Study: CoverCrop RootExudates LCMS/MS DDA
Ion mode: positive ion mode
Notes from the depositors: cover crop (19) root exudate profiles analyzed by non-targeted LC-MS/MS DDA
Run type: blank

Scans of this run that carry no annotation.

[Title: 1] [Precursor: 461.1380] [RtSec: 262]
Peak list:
[111.0579, 7],
[113.0309, 11],
[149.0221, 7],
[150.0326, 10],
[171.0673, 31],
[179.0381, 18],
[195.0876, 8],
[229.0682, 100],
[255.0768, 7],
[255.0857, 10],
[269.0887, 7],
[269.1062, 26],
[287.1104, 18],
[313.1029, 8],
[313.1286, 13],
[318.2037, 9],
[338.0214, 10],
[357.0207, 24],
[357.1133, 30],
[357.1319, 7],
[358.0191, 11],
[399.0854, 8],
[403.1266, 26],
[408.3145, 10],
[415.0762, 10],
[416.2343, 10],
[426.2528, 12],
[444.2664, 37]

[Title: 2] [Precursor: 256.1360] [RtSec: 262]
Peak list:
[171.1111, 3],
[175.0969, 3],
[184.1125, 25],
[198.1288, 62],
[199.1361, 100],
[200.1361, 11],
[200.1468, 3]

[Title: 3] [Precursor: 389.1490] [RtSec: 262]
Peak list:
[87.0439, 11],
[112.1140, 20],
[144.0716, 9],
[157.0966, 14],
[172.0280, 10],
[192.0458, 9],
[202.0620, 10],
[204.9682, 12],
[204.9791, 19],
[215.0849, 11],
[224.0948, 9],
[227.0893, 28],
[230.0670, 10],
[237.0732, 11],
[254.0919, 12],
[262.0848, 9],
[263.0551, 9],
[273.0972, 100],
[285.0629, 9],
[310.1698, 10],
[331.1382, 9],
[343.6614, 13],
[345.1499, 9],
[345.2660, 9],
[349.1357, 11],
[362.0734, 14],
[372.2065, 12],
[389.1517, 35]

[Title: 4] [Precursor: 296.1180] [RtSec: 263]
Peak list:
[83.0949, 6],
[98.1035, 5],
[107.0484, 9],
[112.1084, 7],
[125.0553, 14],
[125.0622, 28],
[149.0175, 6],
[158.1217, 12],
[169.0489, 16],
[169.1331, 7],
[170.1105, 6],
[181.0066, 7],
[192.0975, 37],
[192.1069, 35],
[192.1180, 8],
[192.9995, 12],
[193.0992, 6],
[196.0706, 7],
[197.0368, 40],
[197.0445, 100],
[198.0440, 16],
[202.0542, 6],
[209.0809, 6],
[214.0788, 9],
[214.0861, 14],
[214.0964, 21],
[215.1288, 8],
[251.1340, 5]

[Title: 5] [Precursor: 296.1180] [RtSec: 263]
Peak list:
[100.0464, 4],
[107.0492, 12],
[112.0460, 7],
[113.0625, 5],
[114.0990, 6],
[121.1040, 5],
[125.0584, 17],
[139.0544, 5],
[149.0246, 8],
[149.0689, 6],
[154.1340, 5],
[166.0141, 4],
[170.9370, 5],
[193.0074, 7],
[195.0441, 6],
[196.0865, 7],
[197.0432, 100],
[198.0382, 9],
[198.0863, 7],
[209.0557, 7],
[212.1389, 6],
[214.0858, 34],
[230.1756, 6],
[233.1824, 5],
[236.9868, 5],
[236.9982, 9],
[266.0465, 5],
[278.2110, 11]

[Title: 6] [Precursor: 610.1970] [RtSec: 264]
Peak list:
[85.0271, 20],
[107.0480, 36],
[107.0546, 29],
[110.0382, 11],
[127.0389, 13],
[127.0471, 30],
[153.0510, 19],
[217.1665, 13],
[219.0625, 11],
[279.0902, 100],
[281.0728, 14],
[297.0992, 54],
[298.1010, 10],
[301.0796, 17],
[302.0742, 10],
[302.0858, 12],
[303.0874, 22],
[321.0918, 10],
[321.1238, 13],
[339.0507, 11],
[352.0953, 23],
[365.1366, 14],
[401.1423, 16],
[426.0533, 10],
[496.7623, 15],
[544.7062, 16],
[566.2711, 12],
[575.1663, 13]

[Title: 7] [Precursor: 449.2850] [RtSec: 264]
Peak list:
[96.9946, 32],
[155.0451, 53],
[157.1339, 32],
[189.1410, 30],
[210.0717, 42],
[211.0829, 30],
[236.0376, 31],
[239.1126, 30],
[296.1501, 74],
[299.0916, 35],
[302.1561, 32],
[304.1472, 45],
[335.1271, 44],
[352.2866, 71],
[367.2169, 35],
[368.1755, 34],
[390.0338, 34],
[391.1860, 100],
[409.2408, 43],
[414.2305, 33],
[425.2105, 47],
[432.1670, 50]

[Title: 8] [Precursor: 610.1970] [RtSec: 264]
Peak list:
[107.0448, 20],
[107.0530, 91],
[127.0414, 58],
[145.0521, 74],
[154.0621, 19],
[217.1063, 23],
[260.1365, 45],
[279.0812, 95],
[279.0913, 44],
[296.0859, 22],
[297.0944, 100],
[297.1088, 23],
[301.0762, 85],
[302.0762, 48],
[327.1167, 26],
[369.1033, 29],
[395.1174, 22],
[395.9416, 20],
[431.1708, 25],
[437.1543, 20],
[457.1370, 21],
[463.2689, 25],
[487.7350, 27],
[500.1372, 22],
[515.2971, 26],
[547.2299, 34],
[575.2415, 23],
[592.1563, 24]

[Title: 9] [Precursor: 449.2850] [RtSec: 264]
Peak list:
[112.1119, 21],
[117.1066, 22],
[165.1010, 25],
[167.1089, 21],
[177.0723, 20],
[235.1507, 23],
[257.2206, 22],
[267.1259, 25],
[269.1071, 22],
[296.0640, 20],
[323.1854, 41],
[333.2241, 22],
[349.7108, 22],
[375.1327, 27],
[378.2292, 27],
[389.1670, 33],
[391.1238, 42],
[391.1846, 41],
[391.1957, 100],
[391.2174, 51],
[392.1876, 22],
[431.2976, 23]

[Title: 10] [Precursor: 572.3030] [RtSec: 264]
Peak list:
[184.0680, 46],
[225.0010, 66],
[246.0845, 58],
[251.0731, 54],
[258.1227, 66],
[259.0861, 56],
[280.1145, 56],
[285.0961, 68],
[291.1569, 74],
[293.0525, 94],
[295.1312, 68],
[299.2752, 100],
[336.0404, 48],
[347.2080, 64],
[367.0845, 70],
[385.0640, 74],
[401.0540, 58],
[403.7009, 60],
[423.0576, 48],
[483.8495, 100],
[490.2325, 52],
[516.2700, 48],
[526.3033, 50],
[530.2739, 48],
[554.2658, 62],
[554.3506, 48],
[556.2401, 50],
[557.3149, 72]

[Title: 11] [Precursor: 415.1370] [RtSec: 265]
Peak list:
[209.0467, 17],
[209.0576, 11],
[209.0637, 5],
[227.0602, 100],
[228.0614, 7]

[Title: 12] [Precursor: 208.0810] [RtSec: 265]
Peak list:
[84.9601, 100],
[116.0532, 3],
[118.0659, 5],
[120.0775, 3],
[121.0262, 4],
[122.0324, 6],
[122.0415, 3],
[123.1237, 3],
[126.0508, 4],
[132.0865, 3],
[150.0248, 6],
[152.0606, 8],
[152.0691, 13],
[164.0689, 3],
[165.0721, 19],
[166.0768, 10],
[167.0748, 4],
[167.0870, 3],
[175.1256, 4],
[192.0824, 13],
[193.0899, 54],
[193.1542, 5],
[194.0952, 4],
[194.1537, 4],
[206.0975, 4]

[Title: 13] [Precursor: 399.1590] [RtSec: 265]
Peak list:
[89.0638, 15],
[112.1140, 3],
[114.0944, 8],
[193.0723, 66],
[193.0851, 11],
[194.0717, 8],
[197.1074, 4],
[211.0825, 100],
[212.0845, 16],
[363.1587, 3],
[365.1747, 3],
[381.1761, 65],
[381.2329, 4],
[382.1843, 12],
[385.1562, 4],
[399.1599, 4]

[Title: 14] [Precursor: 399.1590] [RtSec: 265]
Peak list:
[89.0619, 4],
[133.0842, 6],
[133.0907, 5],
[137.0427, 6],
[149.0804, 5],
[149.0897, 3],
[193.0722, 71],
[194.0738, 4],
[194.0856, 4],
[211.0820, 100],
[212.0826, 17],
[335.1752, 3],
[335.1889, 4],
[363.1729, 4],
[381.1761, 88],
[381.2487, 3],
[382.1651, 7],
[382.1841, 24],
[383.1747, 4],
[399.1598, 4]

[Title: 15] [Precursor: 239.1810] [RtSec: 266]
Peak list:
[75.0545, 9],
[83.0834, 11],
[83.0894, 6],
[83.0952, 5],
[84.0921, 3],
[100.1140, 72],
[101.1129, 6],
[112.1124, 100],
[119.0904, 3],
[139.0063, 4],
[155.9928, 4],
[157.1292, 30],
[157.1373, 33]

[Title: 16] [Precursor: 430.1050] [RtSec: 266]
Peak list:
[125.0959, 8],
[141.9725, 6],
[142.1258, 7],
[153.0970, 9],
[196.0221, 16],
[198.0354, 43],
[224.0171, 16],
[224.0305, 10],
[225.0106, 6],
[225.0234, 43],
[242.0233, 26],
[242.0379, 7],
[243.0329, 100],
[244.0320, 10],
[260.0334, 8],
[260.0432, 8],
[296.0383, 7],
[314.0611, 9],
[326.0955, 6],
[338.1250, 9],
[348.1144, 9],
[352.1037, 8],
[353.1026, 15],
[353.1259, 9],
[370.1023, 22],
[412.1158, 13],
[412.1319, 9],
[413.1226, 10]

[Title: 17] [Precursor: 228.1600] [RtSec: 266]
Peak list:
[55.0532, 8],
[55.0566, 8],
[72.0475, 11],
[83.0850, 17],
[100.9352, 26],
[107.0873, 12],
[112.1127, 17],
[113.1222, 16],
[122.9451, 10],
[123.0853, 14],
[125.0927, 9],
[125.1012, 22],
[127.0558, 11],
[128.0758, 7],
[132.0380, 7],
[135.0115, 17],
[135.0188, 30],
[137.0229, 8],
[151.0163, 10],
[153.0205, 65],
[155.0619, 9],
[161.0342, 11],
[163.0463, 15],
[165.0215, 9],
[191.0356, 23],
[191.0455, 28],
[195.0658, 11],
[209.0490, 100]

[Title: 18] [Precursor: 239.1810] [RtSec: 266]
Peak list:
[55.0561, 4],
[83.0854, 17],
[83.0926, 11],
[100.1136, 69],
[107.0865, 4],
[112.1125, 100],
[113.1126, 9],
[133.0746, 3],
[157.1343, 64],
[158.1422, 4]

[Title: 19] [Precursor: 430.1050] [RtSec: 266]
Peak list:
[87.0443, 14],
[107.0937, 15],
[133.9918, 11],
[153.0884, 14],
[155.9883, 19],
[196.0157, 16],
[196.0227, 14],
[198.0339, 47],
[215.0581, 12],
[215.0999, 39],
[224.0138, 20],
[225.0194, 44],
[238.0288, 12],
[242.0262, 40],
[243.0253, 35],
[243.0369, 100],
[244.0359, 18],
[260.0298, 13],
[260.0409, 15],
[283.1580, 11],
[296.0451, 12],
[322.1273, 14],
[353.0946, 12],
[366.1105, 33],
[370.1089, 32],
[384.1223, 24],
[412.1074, 32],
[412.1276, 92]

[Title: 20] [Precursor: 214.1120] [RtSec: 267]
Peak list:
[55.0527, 3],
[83.0778, 5],
[83.0856, 12],
[83.0922, 5],
[86.0593, 100],
[86.0650, 55],
[87.0640, 5],
[93.0349, 4],
[96.0379, 3],
[96.0424, 4],
[96.0478, 4],
[97.0285, 9],
[100.1124, 3],
[111.0466, 3],
[114.0557, 31],
[114.0621, 11],
[115.0605, 4],
[121.0247, 3],
[121.0305, 4],
[129.0710, 5],
[133.0748, 5],
[145.0668, 4],
[168.1380, 11],
[168.1476, 8],
[169.0918, 4]

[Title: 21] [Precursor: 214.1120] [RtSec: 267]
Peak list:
[55.0539, 5],
[83.0853, 17],
[86.0606, 100],
[96.0416, 5],
[96.0488, 4],
[97.0280, 6],
[97.0352, 6],
[114.0566, 54],
[121.0292, 14],
[168.1385, 19],
[168.1496, 10]

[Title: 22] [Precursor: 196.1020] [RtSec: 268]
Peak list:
[55.0547, 4],
[56.9726, 3],
[68.0449, 3],
[73.9372, 4],
[79.0516, 5],
[82.9793, 3],
[83.9685, 3],
[85.0322, 7],
[86.0608, 100],
[86.0660, 27],
[96.0463, 8],
[97.0344, 4],
[107.0957, 4],
[112.0265, 3],
[112.9689, 3],
[113.9660, 4],
[114.0540, 13],
[114.0613, 10],
[135.0998, 4],
[141.0702, 5],
[154.0731, 3],
[168.0773, 14],
[168.0915, 6],
[181.0710, 7],
[189.0432, 3]

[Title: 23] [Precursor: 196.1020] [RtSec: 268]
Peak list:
[72.9340, 5],
[83.0863, 19],
[86.0600, 100],
[96.0474, 5],
[109.1044, 3],
[111.9324, 3],
[113.9671, 3],
[114.0532, 3],
[123.0151, 3],
[123.9874, 4],
[149.0291, 5],
[153.0634, 3],
[153.0748, 4],
[167.9761, 4],
[168.1384, 11],
[181.0835, 5],
[181.0940, 8],
[182.0905, 5]

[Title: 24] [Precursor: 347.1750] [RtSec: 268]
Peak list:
[110.0354, 11],
[112.1110, 8],
[167.0916, 7],
[167.1669, 8],
[172.1311, 7],
[177.1125, 6],
[183.0390, 11],
[186.0901, 10],
[208.1307, 12],
[211.1443, 12],
[220.1324, 30],
[221.1411, 8],
[246.2195, 15],
[247.1513, 15],
[248.1151, 19],
[248.1323, 100],
[248.1726, 6],
[249.1141, 8],
[253.0955, 6],
[259.1405, 7],
[265.1309, 13],
[265.1562, 8],
[266.1402, 95],
[284.1859, 9],
[294.0870, 6],
[295.0306, 7],
[304.2162, 9],
[347.1718, 9]

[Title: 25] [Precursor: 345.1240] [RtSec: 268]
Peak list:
[80.0586, 6],
[100.0422, 5],
[109.0287, 6],
[126.0582, 18],
[128.1166, 4],
[129.0730, 4],
[133.0951, 3],
[135.1093, 4],
[149.0182, 4],
[199.1095, 7],
[204.0509, 4],
[208.1288, 12],
[217.1026, 4],
[218.1449, 7],
[221.1406, 4],
[227.0638, 5],
[229.0692, 100],
[230.0721, 9],
[247.1423, 11],
[258.9901, 3],
[263.1470, 8],
[264.1222, 4],
[310.1986, 4],
[327.1956, 3],
[327.2426, 4],
[328.1501, 4],
[328.2315, 15]

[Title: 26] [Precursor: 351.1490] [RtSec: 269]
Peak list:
[104.0608, 8],
[104.0732, 8],
[111.0405, 8],
[112.0480, 9],
[125.0813, 10],
[143.0898, 9],
[158.1031, 9],
[160.0078, 9],
[176.1031, 11],
[178.0913, 8],
[193.0836, 13],
[205.0889, 8],
[207.1288, 9],
[217.0839, 9],
[219.1052, 10],
[223.0387, 10],
[252.1206, 9],
[259.1035, 10],
[278.0161, 8],
[289.1397, 10],
[293.1295, 8],
[293.1395, 11],
[305.1325, 13],
[306.0847, 8],
[311.1736, 36],
[311.1885, 100],
[333.1747, 78],
[335.1726, 15]

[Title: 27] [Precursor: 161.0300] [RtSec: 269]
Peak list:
[77.0397, 100],
[78.0388, 5],
[78.0452, 10],
[79.0566, 7],
[84.9587, 10],
[91.0490, 12],
[91.0563, 7],
[103.0545, 17],
[105.0345, 95],
[105.0444, 20],
[105.0717, 5],
[105.0769, 8],
[106.0427, 10],
[106.0817, 7],
[115.0551, 16],
[118.0757, 9],
[120.0824, 8],
[121.0527, 7],
[128.0635, 6],
[129.0843, 6],
[133.1113, 12],
[136.9855, 7],
[143.0444, 9],
[145.0523, 7],
[146.0951, 11]

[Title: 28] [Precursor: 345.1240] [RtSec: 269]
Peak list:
[70.0712, 7],
[98.0621, 16],
[109.0676, 9],
[121.0348, 14],
[126.0594, 45],
[137.0608, 9],
[149.0234, 9],
[163.0831, 7],
[165.0889, 11],
[167.1002, 7],
[169.1065, 9],
[176.0762, 9],
[201.0660, 8],
[205.0843, 8],
[208.1353, 15],
[217.0179, 9],
[229.0639, 100],
[229.0732, 79],
[242.0784, 11],
[244.1446, 10],
[247.1433, 7],
[263.1643, 8],
[264.1193, 11],
[272.2117, 9],
[310.2130, 10],
[313.1414, 9],
[327.1967, 12],
[328.2178, 10]

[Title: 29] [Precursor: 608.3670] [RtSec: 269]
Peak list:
[89.0596, 41],
[89.0659, 9],
[131.0698, 6],
[133.0860, 100],
[134.0906, 4],
[175.0974, 5],
[177.1135, 33],
[178.1178, 3],
[221.1394, 6],
[265.1633, 4],
[591.3610, 14],
[592.3615, 4]

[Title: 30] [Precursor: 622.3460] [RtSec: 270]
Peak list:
[89.0598, 21],
[89.0661, 21],
[103.0383, 46],
[103.0459, 16],
[117.0944, 15],
[131.0713, 9],
[133.0890, 100],
[134.0883, 12],
[134.0979, 9],
[147.0629, 20],
[147.0739, 13],
[163.0985, 28],
[175.1011, 15],
[177.1124, 69],
[189.0759, 7],
[191.0936, 11],
[221.1392, 12],
[235.1114, 7],
[235.1235, 8],
[323.1635, 11],
[481.2739, 6],
[540.2081, 10],
[557.9264, 6],
[587.3261, 11],
[587.3436, 6],
[588.3469, 9],
[605.3365, 17],
[622.3545, 12]
